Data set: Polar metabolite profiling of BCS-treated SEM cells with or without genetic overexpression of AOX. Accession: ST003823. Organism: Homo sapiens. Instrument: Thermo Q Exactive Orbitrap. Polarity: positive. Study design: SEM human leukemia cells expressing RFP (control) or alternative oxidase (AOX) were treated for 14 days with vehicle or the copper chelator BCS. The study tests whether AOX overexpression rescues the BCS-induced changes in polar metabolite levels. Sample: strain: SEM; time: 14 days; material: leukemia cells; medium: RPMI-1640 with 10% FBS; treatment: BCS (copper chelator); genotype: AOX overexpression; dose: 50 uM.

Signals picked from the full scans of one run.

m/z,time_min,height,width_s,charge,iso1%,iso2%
469.274,8.14,8.4e4,24,-,-,-
174.062,8.14,7.4e4,8,-,-,-
404.058,8.14,3.7e4,9,-,-,-
141.091,8.14,3.7e4,32,-,-,-
385.127,8.16,5.3e5,12,1,16,-
331.042,8.16,1.2e5,7,-,-,-
247.078,8.16,8.3e4,16,-,-,-
213.015,8.16,6.1e4,8,-,-,-
362.084,8.16,5.1e4,10,-,-,-
306.128,8.19,3.5e5,15,-,-,-
326.087,8.19,9.5e4,10,-,-,-
472.108,8.19,6.4e4,6,-,-,-
134.019,8.19,6.1e4,21,-,-,-
106.086,8.21,5.3e5,18,-,-,-
158.154,8.21,4.0e5,57,-,-,-
247.128,8.21,3.0e5,12,-,-,-
214.071,8.21,2.2e5,16,-,-,-
303.048,8.21,1.6e5,7,-,-,-
354.082,8.21,1.2e5,12,-,-,-
390.112,8.21,1.0e5,15,-,-,-
153.090,8.21,9.2e4,50,-,-,-
358.053,8.21,7.7e4,6,-,-,-
284.196,8.21,6.9e4,62,-,-,-
285.012,8.24,5.0e5,9,-,-,-
186.076,8.24,3.6e5,10,-,-,-
291.020,8.24,2.2e5,9,-,-,-
332.059,8.24,2.0e5,10,-,-,-
180.086,8.24,1.9e5,13,-,-,-
250.050,8.24,1.7e5,27,-,-,-
298.092,8.24,1.6e5,7,-,-,-
413.060,8.24,1.4e5,10,-,-,-
178.071,8.24,1.3e5,13,-,-,-
167.033,8.24,1.3e5,19,-,-,-
350.119,8.24,8.3e4,7,-,-,-
354.041,8.24,5.8e4,10,-,-,-
173.021,8.26,5.9e5,9,-,-,-
98.984,8.26,4.0e5,9,-,-,-
258.044,8.26,3.5e5,6,-,-,-
84.044,8.26,3.0e5,16,-,-,-
366.113,8.26,2.2e5,9,-,-,-
349.086,8.26,2.1e5,10,-,-,-
160.024,8.26,1.9e5,13,-,-,-
645.013,8.26,1.8e5,9,-,-,-
569.059,8.26,1.8e5,7,-,-,-
514.054,8.26,1.7e5,10,-,-,-
140.070,8.26,1.6e5,12,-,-,-
495.061,8.26,1.5e5,12,-,-,-
262.999,8.26,1.3e5,6,-,-,-
300.993,8.26,1.3e5,7,-,-,-
212.105,8.26,1.0e5,10,-,-,-
297.068,8.26,9.9e4,9,-,-,-
100.039,8.26,8.8e4,15,-,-,-
285.093,8.26,8.7e4,13,-,-,-
160.060,8.26,8.0e4,18,-,-,-
89.107,8.26,7.9e4,23,-,-,-
185.044,8.26,7.7e4,15,-,-,-
222.112,8.26,7.6e4,92,-,-,-
172.096,8.26,7.4e4,92,-,-,-
193.133,8.26,7.2e4,13,-,-,-
183.101,8.26,6.7e4,89,-,-,-
130.050,8.29,5.7e5,12,-,-,-
285.046,8.29,5.6e5,12,-,-,-
499.055,8.29,5.3e5,10,-,-,-
155.045,8.29,5.0e5,10,-,-,-
144.029,8.29,4.9e5,10,-,-,-
393.048,8.29,4.7e5,10,-,-,-
344.089,8.29,4.7e5,9,-,-,-
122.096,8.29,4.7e5,250,-,-,-
237.107,8.29,4.7e5,13,-,-,-
242.086,8.29,4.4e5,9,-,-,-
305.000,8.29,4.1e5,10,-,-,-
183.086,8.29,4.1e5,6,-,-,-
292.114,8.29,4.0e5,10,-,-,-
283.048,8.29,4.0e5,10,-,-,-
146.165,8.29,4.0e5,48,-,-,-
248.016,8.29,4.0e5,10,-,-,-
497.058,8.29,4.0e5,12,-,-,-
215.055,8.29,3.9e5,18,-,-,-
111.007,8.29,3.8e5,9,-,-,-
189.039,8.29,3.6e5,9,-,-,-
147.028,8.29,3.5e5,7,-,-,-
293.037,8.29,3.5e5,10,-,-,-
224.076,8.29,3.5e5,9,-,-,-
168.076,8.29,3.4e5,9,-,-,-
360.966,8.29,3.4e5,7,-,-,-
307.064,8.29,3.4e5,9,1,17,-
128.034,8.29,3.4e5,9,-,-,-
253.103,8.29,3.3e5,36,-,-,-
340.985,8.29,3.2e5,7,-,-,-
250.987,8.29,3.1e5,32,-,-,-
162.039,8.29,3.0e5,9,-,-,-
195.061,8.29,2.9e5,10,-,-,-
157.013,8.29,2.9e5,7,-,-,-
442.057,8.29,2.8e5,12,-,-,-
168.011,8.29,2.7e5,12,-,-,-
450.045,8.29,2.4e5,12,-,-,-
181.037,8.29,2.3e5,12,-,-,-
245.065,8.29,2.3e5,10,-,-,-
215.066,8.29,2.2e5,9,-,-,-
395.044,8.29,2.1e5,12,-,-,-
